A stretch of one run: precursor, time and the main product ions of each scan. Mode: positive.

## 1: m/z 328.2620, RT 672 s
133.0710 112
146.0709 112
161.1490 191
187.1131 167
202.8365 146
203.0704 366
208.1034 125
246.2018 137
266.8390 112
328.2653 999

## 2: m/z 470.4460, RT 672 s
124.1293 109
169.0215 96
275.1176 139
371.1732 114
388.3955 999
429.2531 169
429.3033 147
430.2781 134
430.3025 106
431.2725 131

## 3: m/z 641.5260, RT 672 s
98.0969 360
209.1209 372
251.1307 383
365.3176 999
366.3079 859
559.2352 743
561.0639 511
569.9421 732
570.3850 406
580.3943 383

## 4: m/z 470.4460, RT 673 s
314.1479 139
383.9034 129
385.1820 129
388.3962 999
389.3998 194
429.2684 125
429.2873 177
429.3496 191
430.2404 219
430.3073 234

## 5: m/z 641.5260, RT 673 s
115.0884 300
268.2225 776
365.3159 999
383.3271 419
384.3391 210
524.2914 196
570.5468 182
602.3296 189
622.7495 210
623.5275 266

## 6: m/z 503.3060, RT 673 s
146.0628 374
279.1380 315
295.1854 238
317.1840 349
324.1127 289
349.2914 409
380.1701 477
463.2504 603
485.3763 247
503.3129 999

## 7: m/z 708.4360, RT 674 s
138.0978 932
281.1162 473
332.1528 675
348.2492 432
355.1474 446
402.3229 392
429.2650 783
481.3228 999
493.3352 500
575.7100 459

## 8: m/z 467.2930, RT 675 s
148.1206 66
160.0894 104
266.0424 76
266.2137 88
385.1501 83
385.1723 655
385.1911 999
386.1814 237
386.1985 140
467.2870 92

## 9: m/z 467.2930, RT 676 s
217.2014 68
255.1773 88
283.2111 88
338.8106 51
385.1783 999
385.1979 193
386.1829 277
386.1999 88
427.2686 127
467.2923 185

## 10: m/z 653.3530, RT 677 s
144.0817 493
301.0768 866
311.2195 426
454.4444 999
533.3201 767
533.3371 538
534.3319 780
553.0862 493
555.4343 399
593.3392 932

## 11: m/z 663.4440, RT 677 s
115.0843 795
284.0526 658
338.8659 658
424.2198 817
489.0812 613
509.1878 999
509.3081 613
520.0087 772
564.3210 590
645.3774 772

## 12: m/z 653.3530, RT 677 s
133.0812 618
175.1318 435
533.3141 597
534.3356 742
552.0607 690
572.2863 470
591.4717 999
593.3563 606
620.4010 585
631.3865 429

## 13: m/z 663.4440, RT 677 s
170.9951 105
191.1277 84
380.2236 96
387.3323 110
474.0728 125
476.3044 137
483.2653 105
574.6844 81
582.7983 209
663.4537 999

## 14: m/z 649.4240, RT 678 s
95.0543 796
162.0555 491
177.0589 999
265.1036 474
281.1182 423
361.2776 491
420.9507 525
427.1654 576
463.3795 440
603.3099 609

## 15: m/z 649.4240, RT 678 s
198.1178 699
208.1383 649
276.2408 516
300.1949 649
378.2757 516
449.1784 516
451.2654 916
563.3473 999
563.9641 483
568.1262 500

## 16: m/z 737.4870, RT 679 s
174.0842 182
248.1053 123
313.2840 179
331.2640 115
517.4826 104
570.8843 119
588.9451 186
592.8085 119
657.9648 138
737.4762 999

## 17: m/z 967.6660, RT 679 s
173.1157 40
175.1580 38
233.1684 36
482.2118 36
515.3447 47
830.7828 38
866.1740 61
883.4588 76
884.9498 36
967.6605 999

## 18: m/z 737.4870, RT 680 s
193.0957 571
232.0989 999
295.1496 444
421.2327 444
493.2959 602
600.8910 761
615.9783 476
625.2274 856
643.3625 761
727.4850 682

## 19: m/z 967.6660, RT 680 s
181.0798 338
608.2610 450
667.8588 352
798.0851 619
798.8295 366
816.6348 507
855.4107 577
865.3448 464
892.5071 338
903.9532 999

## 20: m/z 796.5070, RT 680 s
95.0890 87
121.1032 93
237.1126 72
401.1530 81
539.2882 75
595.4401 84
605.3192 294
610.3196 87
751.4215 279
796.5167 999

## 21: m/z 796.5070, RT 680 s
253.2245 208
320.1092 164
362.9364 252
403.2411 215
440.2249 202
456.2976 158
664.6292 265
688.0205 170
782.0677 164
796.5030 999

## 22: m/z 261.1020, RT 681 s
119.0829 363
128.0606 363
159.0213 418
164.0615 636
173.1357 490
200.0460 418
219.1075 454
244.1409 400
247.1436 999
261.1019 381

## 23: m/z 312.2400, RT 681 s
94.0785 999
157.1082 473
170.9903 438
214.8111 789
239.0947 526
255.0469 718
256.1790 596
263.2711 543
280.1373 526
294.2211 438

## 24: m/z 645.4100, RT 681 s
117.0930 278
133.0865 249
301.0789 182
355.0753 172
369.3102 144
476.1898 153
517.3486 158
535.2057 187
583.9081 158
645.4120 999

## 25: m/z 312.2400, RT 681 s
85.0999 625
95.0884 750
97.1041 725
133.0968 525
135.1238 799
136.1130 674
231.0720 550
231.1624 999
270.0971 924
285.1636 700

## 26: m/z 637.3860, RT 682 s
169.0473 227
181.0895 300
192.9880 241
245.0753 241
357.1906 176
369.1742 161
389.2479 190
482.8332 176
629.3814 234
637.3863 999

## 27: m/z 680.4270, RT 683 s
73.0312 109
267.0468 144
323.2514 60
339.2648 79
448.3440 77
514.9763 67
547.4121 70
639.8314 65
646.0235 77
680.4341 999

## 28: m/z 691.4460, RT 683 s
89.9780 623
281.2004 999
287.0977 612
334.1438 365
366.1390 483
409.2171 591
515.4122 645
578.3324 956
622.1788 580
676.7444 440

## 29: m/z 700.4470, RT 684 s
133.0856 311
133.0913 413
227.2256 262
291.9975 312
308.1623 375
489.1820 325
547.3961 300
595.9329 275
597.4064 362
622.3812 999

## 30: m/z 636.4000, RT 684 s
215.1151 622
236.9209 844
291.3018 844
305.1000 800
305.1588 644
469.3811 999
490.3303 688
560.0162 600
600.3828 622
618.5067 622

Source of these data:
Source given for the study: cover crops
Preparation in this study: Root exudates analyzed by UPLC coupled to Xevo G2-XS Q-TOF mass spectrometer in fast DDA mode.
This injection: material: root exudate
Study: CoverCrop RootExudates LCMS/MS DDA
